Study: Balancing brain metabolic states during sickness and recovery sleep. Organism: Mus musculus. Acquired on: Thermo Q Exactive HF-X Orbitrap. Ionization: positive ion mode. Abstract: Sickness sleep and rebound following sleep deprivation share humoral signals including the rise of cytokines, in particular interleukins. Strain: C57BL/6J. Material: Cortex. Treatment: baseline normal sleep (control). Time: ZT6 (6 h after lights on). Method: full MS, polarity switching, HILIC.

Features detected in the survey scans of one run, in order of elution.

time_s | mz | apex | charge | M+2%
464 | 121.0558 | 1.4e6 | - | -
464 | 202.1800 | 1.4e6 | 1 | -
464 | 101.0692 | 1.2e6 | - | -
464 | 213.0948 | 9.7e5 | - | -
464 | 93.0609 | 7.3e5 | - | -
464 | 84.0443 | 6.5e5 | - | -
464 | 428.1310 | 5.5e5 | - | -
464 | 373.1816 | 5.2e5 | - | -
464 | 115.0865 | 5.1e5 | - | -
464 | 121.0647 | 4.9e5 | - | -
464 | 375.1885 | 4.7e5 | - | -
464 | 393.1682 | 4.7e5 | - | -
464 | 140.0107 | 4.2e5 | - | -
464 | 395.1749 | 4.1e5 | - | -
464 | 193.0817 | 4.1e5 | - | -
464 | 219.1339 | 3.4e5 | - | -
464 | 222.1124 | 2.5e5 | - | -
465 | 128.1069 | 5.4e6 | - | -
465 | 191.1049 | 4.6e6 | - | -
465 | 127.0759 | 2.3e6 | - | -
465 | 119.0491 | 2.0e6 | 1 | -
465 | 98.0777 | 1.7e6 | - | -
465 | 149.0507 | 1.2e6 | - | -
465 | 315.1579 | 8.8e5 | - | -
465 | 383.2087 | 3.9e5 | - | -
465 | 123.0714 | 3.7e5 | - | -
465 | 183.0781 | 3.6e5 | - | -
465 | 106.0862 | 3.6e5 | - | -
465 | 279.1182 | 3.1e5 | - | -
465 | 104.0788 | 2.7e5 | - | -
465 | 129.0640 | 2.7e5 | - | -
465 | 185.0848 | 2.6e5 | - | -
466 | 250.0507 | 8.8e5 | - | -
466 | 144.0962 | 7.9e5 | - | -
466 | 403.1956 | 7.8e5 | - | -
466 | 213.0920 | 6.1e5 | - | -
466 | 147.0763 | 5.7e5 | - | -
466 | 194.1124 | 5.4e5 | - | -
466 | 101.0709 | 5.0e5 | - | -
467 | 276.1437 | 2.1e6 | 1 | -
467 | 166.0531 | 1.5e6 | - | -
467 | 212.0895 | 1.3e6 | - | -
467 | 166.1073 | 2.9e5 | - | -
469 | 87.0440 | 3.9e5 | - | -
470 | 172.1695 | 1.3e6 | - | -
471 | 172.0669 | 4.7e6 | - | -
471 | 344.0905 | 4.3e5 | - | -
471 | 154.0434 | 2.6e5 | - | -
472 | 192.0502 | 2.4e6 | - | -
472 | 156.0747 | 4.9e5 | - | -
472 | 144.1019 | 4.1e5 | - | -
473 | 175.1075 | 1.3e6 | - | -
473 | 391.9600 | 4.0e5 | 1 | -
474 | 124.0869 | 4.7e6 | - | -
474 | 234.0769 | 2.9e6 | 1 | -
474 | 262.1281 | 3.6e5 | - | -
475 | 217.1544 | 5.3e5 | - | -
477 | 212.1042 | 4.6e5 | - | -
477 | 254.9482 | 3.5e5 | - | -
478 | 192.0501 | 2.8e6 | - | -
478 | 165.0757 | 3.1e5 | - | -
479 | 205.0682 | 3.3e6 | 1 | -
479 | 183.0863 | 2.5e6 | - | -
479 | 212.0989 | 2.3e6 | - | -
479 | 180.0865 | 1.2e6 | - | -
479 | 90.0913 | 1.2e6 | - | -
479 | 200.1127 | 5.5e5 | - | -
479 | 129.0545 | 5.3e5 | - | -
479 | 246.1445 | 5.1e5 | - | -
479 | 378.1501 | 3.0e5 | - | -
480 | 112.0868 | 6.6e5 | - | -
480 | 98.0712 | 6.6e5 | - | -
480 | 156.0765 | 4.3e5 | - | -
480 | 110.0713 | 3.3e5 | - | -
480 | 102.0662 | 3.0e5 | - | -
480 | 129.0658 | 2.6e5 | - | -
481 | 282.1193 | 3.1e6 | 1 | -
481 | 150.0774 | 4.6e5 | - | -
482 | 130.1590 | 1.9e6 | 1 | -
482 | 180.0865 | 1.8e6 | 1 | -
482 | 248.1126 | 8.3e5 | - | -
482 | 272.1335 | 3.9e5 | - | -
482 | 358.1701 | 3.1e5 | - | -
483 | 350.1011 | 4.5e5 | - | -
483 | 277.0891 | 3.1e5 | - | -
483 | 332.0753 | 3.0e5 | - | -
486 | 413.1760 | 2.1e6 | 1 | -
486 | 144.9821 | 1.8e6 | - | -
486 | 121.0284 | 8.9e5 | - | -
486 | 543.1823 | 6.1e5 | 1 | -
486 | 220.1904 | 5.6e5 | - | -
486 | 641.2004 | 5.2e5 | 1 | -
487 | 170.0924 | 3.3e6 | 1 | -
487 | 322.1064 | 1.6e6 | 1 | -
487 | 86.0600 | 1.5e6 | - | -
487 | 348.0688 | 1.1e6 | 1 | -
487 | 314.0842 | 8.0e5 | 1 | -
487 | 256.0813 | 6.0e5 | - | -
487 | 197.0445 | 4.8e5 | - | -
487 | 395.1656 | 2.5e5 | - | -
488 | 210.0609 | 1.7e6 | - | -
488 | 146.9803 | 7.8e5 | - | -
488 | 112.0756 | 3.0e5 | - | -
488 | 356.0906 | 2.7e5 | - | -
489 | 132.0655 | 4.1e5 | - | -
489 | 261.1191 | 3.8e5 | - | -
489 | 129.1273 | 2.5e5 | - | -
490 | 192.0502 | 4.4e6 | - | -
491 | 349.1172 | 3.9e6 | 1 | 6
491 | 212.0902 | 1.2e6 | - | -
491 | 176.1281 | 2.5e5 | - | -
492 | 135.1015 | 2.9e6 | - | -
492 | 193.9977 | 1.0e6 | - | -
493 | 308.0907 | 2.6e6 | - | -
493 | 176.0918 | 1.1e6 | - | -
493 | 148.0604 | 4.7e5 | - | -
493 | 362.1012 | 4.5e5 | - | -
495 | 192.0502 | 5.0e6 | 1 | -
495 | 385.1284 | 3.1e6 | 1 | 4
495 | 176.9712 | 2.9e6 | - | -
496 | 132.1019 | 2.6e6 | 1 | -
496 | 174.0397 | 1.1e6 | - | -
496 | 212.0687 | 9.3e5 | - | -
496 | 90.0550 | 5.6e5 | - | -
497 | 210.0609 | 2.5e6 | 1 | -
497 | 187.0600 | 4.7e5 | - | -
498 | 263.0735 | 1.4e6 | 1 | -
498 | 134.0811 | 1.3e6 | - | -
498 | 97.0284 | 5.0e5 | - | -
498 | 195.1227 | 3.8e5 | - | -
498 | 169.0495 | 3.5e5 | - | -
498 | 263.0021 | 3.3e5 | - | -
498 | 104.0792 | 2.8e5 | - | -
498 | 302.9945 | 2.8e5 | - | -
498 | 376.0163 | 2.6e5 | - | -
499 | 74.0600 | 4.0e6 | - | -
499 | 364.1168 | 2.2e6 | 1 | -
499 | 290.1342 | 9.3e5 | 1 | -
499 | 78.0671 | 8.8e5 | - | -
499 | 198.9532 | 6.8e5 | - | -
499 | 298.0392 | 5.9e5 | - | -
499 | 168.0767 | 5.6e5 | - | -
499 | 120.0760 | 5.4e5 | - | -
499 | 199.0212 | 4.9e5 | - | -
499 | 223.0810 | 4.3e5 | - | -
499 | 380.9718 | 3.1e5 | - | -
499 | 365.1051 | 2.4e5 | - | -
500 | 177.0393 | 4.7e6 | 1 | -
500 | 124.0968 | 2.1e6 | - | -
500 | 265.0849 | 1.8e6 | 1 | -
500 | 86.0600 | 1.6e6 | - | -
500 | 95.0127 | 6.1e5 | - | -
500 | 574.0941 | 6.0e5 | - | -
500 | 346.1063 | 4.9e5 | - | -
500 | 141.0182 | 4.5e5 | - | -
500 | 129.0181 | 4.1e5 | - | -
500 | 383.0386 | 3.5e5 | - | -
501 | 212.1201 | 1.2e6 | - | -
501 | 212.0719 | 5.6e5 | - | -
501 | 361.0568 | 5.0e5 | - | -
501 | 215.0941 | 4.9e5 | - | -
501 | 480.1149 | 3.5e5 | - | -
501 | 389.1037 | 2.8e5 | - | -
501 | 358.1965 | 2.7e5 | - | -
502 | 194.0659 | 1.2e6 | - | -
502 | 296.0972 | 1.0e6 | 1 | -
502 | 84.0444 | 6.4e5 | - | -
502 | 360.1494 | 5.4e5 | - | -
502 | 301.1076 | 3.2e5 | - | -
502 | 116.1433 | 2.9e5 | - | -
502 | 127.0801 | 2.8e5 | - | -
504 | 107.0653 | 5.2e6 | - | -
504 | 74.0600 | 4.9e6 | - | -
504 | 128.1069 | 3.9e6 | - | -
504 | 212.0989 | 2.8e6 | - | -
504 | 148.0038 | 1.9e6 | - | -
504 | 245.0800 | 1.7e6 | - | -
504 | 212.1021 | 1.3e6 | - | -
504 | 250.0905 | 5.5e5 | - | -
504 | 495.1086 | 5.1e5 | - | -
504 | 124.0790 | 4.3e5 | - | -
504 | 203.1389 | 4.2e5 | - | -
504 | 309.0940 | 3.6e5 | - | -
504 | 301.9854 | 3.3e5 | - | -
505 | 78.0671 | 2.4e6 | - | -
505 | 124.0726 | 2.3e6 | 1 | -
505 | 212.0700 | 1.1e6 | - | -
505 | 773.0766 | 9.4e5 | - | -
505 | 523.0472 | 7.6e5 | - | -
505 | 398.0325 | 4.7e5 | - | -
505 | 121.0625 | 3.3e5 | - | -
506 | 118.1226 | 4.7e6 | 1 | -
506 | 120.0553 | 8.8e5 | - | -
506 | 120.0682 | 5.8e5 | - | -
506 | 120.0690 | 4.4e5 | - | -
506 | 276.1915 | 4.3e5 | - | -
506 | 212.1043 | 4.2e5 | - | -
506 | 620.1235 | 3.8e5 | - | -
506 | 552.0827 | 3.1e5 | - | -
506 | 120.0704 | 2.9e5 | - | -
506 | 219.0861 | 2.6e5 | - | -
507 | 104.1069 | 3.7e6 | - | -
507 | 241.1293 | 2.8e6 | - | -
507 | 751.0942 | 1.8e6 | - | -
507 | 212.0890 | 1.4e6 | - | -
507 | 301.0679 | 4.7e5 | - | -
507 | 212.0835 | 2.8e5 | - | -
507 | 283.0573 | 2.7e5 | - | -
507 | 119.0855 | 2.6e5 | - | -
507 | 447.1163 | 2.5e5 | - | -
508 | 170.0576 | 4.4e6 | - | -
508 | 108.0112 | 1.5e6 | - | -
508 | 698.0986 | 3.9e5 | - | -
508 | 210.0796 | 2.9e5 | - | -
509 | 124.0869 | 3.6e6 | - | -
509 | 98.9840 | 1.3e6 | - | -
509 | 83.0603 | 8.9e5 | - | -
509 | 212.1208 | 8.5e5 | - | -
509 | 877.1085 | 7.2e5 | - | -
509 | 442.1273 | 6.1e5 | - | -
509 | 205.1181 | 3.8e5 | - | -
510 | 126.0242 | 4.6e6 | - | -
510 | 128.1068 | 4.6e6 | - | -
510 | 126.0143 | 1.4e6 | - | -
510 | 126.0299 | 1.2e6 | - | -
510 | 126.0154 | 8.9e5 | - | -
510 | 86.0959 | 6.1e5 | - | -
511 | 258.0848 | 2.0e6 | - | -
511 | 503.0608 | 1.4e6 | - | -
511 | 258.1311 | 1.2e6 | - | -
511 | 813.6013 | 1.2e6 | 1 | 34
511 | 102.1277 | 9.8e5 | - | -
511 | 626.5809 | 3.7e5 | - | -
513 | 259.1068 | 5.7e6 | - | -
513 | 258.0948 | 2.3e6 | - | -
513 | 876.1089 | 2.3e6 | - | -
513 | 258.1345 | 1.9e6 | - | -
513 | 688.5870 | 1.5e6 | 2 | -
513 | 518.0920 | 1.2e6 | - | -
513 | 363.0821 | 9.9e5 | - | -
513 | 252.0361 | 9.4e5 | - | -
513 | 752.0939 | 8.4e5 | - | -
513 | 697.1003 | 8.0e5 | - | -
513 | 327.0076 | 7.0e5 | - | -
513 | 769.1192 | 6.9e5 | - | -
514 | 361.0868 | 5.0e6 | - | -
514 | 108.0113 | 3.7e6 | - | -
514 | 98.9841 | 2.5e6 | - | -
514 | 393.0771 | 1.9e6 | - | -
514 | 174.0871 | 1.6e6 | - | -
514 | 145.0443 | 1.4e6 | - | -
514 | 378.0465 | 1.1e6 | - | -
515 | 127.0212 | 5.6e6 | - | -
515 | 127.0190 | 2.8e6 | - | -
515 | 283.1094 | 2.5e6 | - | -
515 | 469.1971 | 8.7e5 | - | -
515 | 634.5930 | 8.3e5 | 1 | -
515 | 240.0992 | 8.1e5 | - | -
515 | 751.5949 | 4.6e5 | - | -
515 | 166.0622 | 4.6e5 | - | -
516 | 261.6045 | 2.2e6 | - | -
516 | 86.0963 | 1.7e6 | - | -
516 | 259.1462 | 1.4e6 | - | -
516 | 768.1202 | 8.6e5 | - | -
516 | 150.0267 | 6.6e5 | - | -
516 | 280.0920 | 6.0e5 | - | -
516 | 643.1058 | 5.2e5 | - | -
517 | 336.0869 | 4.9e6 | - | -
517 | 515.2123 | 2.7e6 | - | -
517 | 233.1132 | 2.1e6 | - | -
517 | 126.0257 | 1.9e6 | - | -
517 | 259.3196 | 1.8e6 | - | -
517 | 256.9084 | 1.7e6 | - | -
517 | 259.0784 | 1.2e6 | - | -
517 | 753.0904 | 5.1e5 | - | -
517 | 89.0596 | 5.0e5 | - | -
518 | 469.0698 | 7.1e5 | - | -
518 | 502.0680 | 6.1e5 | - | -
518 | 238.9435 | 4.9e5 | - | -
519 | 389.1789 | 3.5e6 | - | -
520 | 426.0467 | 2.0e6 | - | -
521 | 230.0956 | 5.2e6 | - | -
521 | 215.0694 | 3.4e6 | - | -
521 | 94.0620 | 2.1e6 | - | -
521 | 186.1058 | 1.1e6 | - | -
523 | 131.6350 | 2.5e6 | - | -
523 | 132.5204 | 2.1e6 | - | -
523 | 115.0694 | 1.1e6 | - | -
524 | 343.1640 | 3.5e6 | - | -
525 | 87.0787 | 2.7e6 | - | -
525 | 264.1430 | 2.5e6 | - | -
525 | 65.7854 | 1.1e6 | - | -
526 | 132.5188 | 5.7e6 | - | -
526 | 131.6366 | 5.5e6 | - | -
526 | 479.1390 | 4.5e6 | - | -
526 | 72.0552 | 3.0e6 | - | -
526 | 696.1355 | 1.8e6 | - | -
526 | 348.1217 | 1.1e6 | - | -
527 | 115.0502 | 2.6e6 | - | -
527 | 348.0575 | 1.7e6 | - | -
528 | 349.0668 | 3.8e6 | - | -
528 | 87.0786 | 2.1e6 | - | -
528 | 238.9416 | 1.2e6 | - | -
529 | 87.0160 | 2.1e6 | - | -
529 | 87.0168 | 1.8e6 | - | -
531 | 426.0472 | 2.0e6 | - | -
531 | 559.1577 | 1.7e6 | - | -
531 | 370.0517 | 1.2e6 | - | -
531 | 516.4254 | 6.6e5 | - | -
533 | 83.0603 | 5.4e6 | - | -
533 | 261.1442 | 2.4e6 | - | -
533 | 255.1449 | 2.2e6 | - | -
533 | 112.9997 | 1.3e6 | - | -
533 | 655.1536 | 1.0e6 | - | -
535 | 147.0611 | 3.7e6 | - | -
535 | 123.0551 | 3.0e6 | - | -
535 | 309.0887 | 3.0e6 | - | -
535 | 519.1784 | 1.7e6 | - | -
535 | 616.1775 | 1.3e6 | - | -
535 | 245.0589 | 1.2e6 | - | -
535 | 346.0467 | 9.5e5 | - | -
535 | 259.1133 | 6.5e5 | - | -
535 | 212.1194 | 5.9e5 | - | -
535 | 76.0207 | 3.3e5 | - | -
536 | 179.0484 | 5.7e6 | - | -
536 | 233.0588 | 3.7e6 | - | -
536 | 77.0213 | 3.5e6 | - | -
536 | 77.0220 | 2.6e6 | - | -
536 | 189.1233 | 2.1e6 | - | -
536 | 120.0655 | 1.7e6 | - | -
536 | 291.0642 | 1.6e6 | - | -
536 | 100.0215 | 1.1e6 | - | -
536 | 210.1335 | 9.2e5 | - | -
536 | 73.7891 | 8.0e5 | - | -
536 | 170.0922 | 5.5e5 | - | -
536 | 73.7897 | 4.4e5 | - | -
537 | 123.0552 | 4.8e6 | - | -
537 | 542.0678 | 4.0e6 | 1 | -
537 | 162.0218 | 2.2e6 | - | -
537 | 524.0571 | 1.4e6 | - | -
537 | 142.0321 | 1.1e6 | - | -
537 | 77.2722 | 4.6e5 | - | -
538 | 615.1742 | 4.7e6 | - | -
538 | 308.1325 | 1.6e6 | - | -
538 | 428.0360 | 1.5e6 | - | -
539 | 308.0490 | 1.6e6 | - | -
539 | 146.5584 | 5.8e5 | - | -
539 | 79.0211 | 4.6e5 | - | -
540 | 112.0392 | 1.2e6 | - | -
540 | 454.1599 | 8.3e5 | - | -
540 | 94.0651 | 5.7e5 | - | -
540 | 304.2871 | 4.5e5 | - | -
542 | 130.0536 | 2.5e6 | - | -
542 | 147.5964 | 2.3e6 | - | -
542 | 146.5590 | 2.0e6 | - | -
542 | 130.0420 | 1.6e6 | - | -
542 | 358.1637 | 1.4e6 | - | -
542 | 130.0407 | 1.2e6 | - | -
542 | 130.0576 | 1.1e6 | - | -
542 | 130.0558 | 1.1e6 | - | -
542 | 130.4822 | 9.6e5 | - | -
542 | 129.6196 | 8.9e5 | - | -
543 | 130.0468 | 5.7e6 | - | -
543 | 330.0726 | 3.6e6 | 1 | -
543 | 169.0582 | 1.9e6 | - | -
543 | 130.0545 | 1.7e6 | - | -
543 | 139.1116 | 6.5e5 | - | -
543 | 213.0946 | 5.6e5 | - | -
544 | 489.1918 | 9.1e5 | - | -
544 | 85.0414 | 7.1e5 | - | -
544 | 247.1663 | 5.4e5 | - | -
544 | 391.2836 | 5.1e5 | - | -
544 | 107.0603 | 4.8e5 | - | -
545 | 148.0568 | 5.6e6 | - | -
545 | 133.0607 | 4.5e6 | - | -
545 | 130.0626 | 4.5e6 | - | -
545 | 147.0661 | 2.5e6 | - | -
545 | 85.0284 | 2.4e6 | - | -
545 | 148.0531 | 2.0e6 | - | -
545 | 130.0451 | 1.3e6 | - | -
545 | 265.0235 | 1.1e6 | - | -
545 | 172.0604 | 1.0e6 | - | -
545 | 127.0389 | 9.0e5 | - | -
545 | 214.0992 | 8.9e5 | - | -
545 | 148.5856 | 5.3e5 | - | -
545 | 212.1208 | 3.9e5 | - | -
546 | 69.0335 | 3.6e6 | - | -
546 | 131.0338 | 1.9e6 | - | -
546 | 145.0495 | 8.4e5 | - | -
546 | 89.0547 | 6.7e5 | - | -
547 | 365.1049 | 3.4e6 | - | -
547 | 295.1131 | 1.5e6 | - | -
547 | 190.1185 | 1.4e6 | - | -
547 | 425.0438 | 9.9e5 | - | -
547 | 463.1461 | 6.3e5 | - | -
547 | 212.0697 | 6.0e5 | - | -
547 | 293.1340 | 5.6e5 | - | -
548 | 80.0494 | 4.3e6 | - | -
548 | 367.1496 | 1.9e6 | - | -
548 | 128.0705 | 1.7e6 | - | -
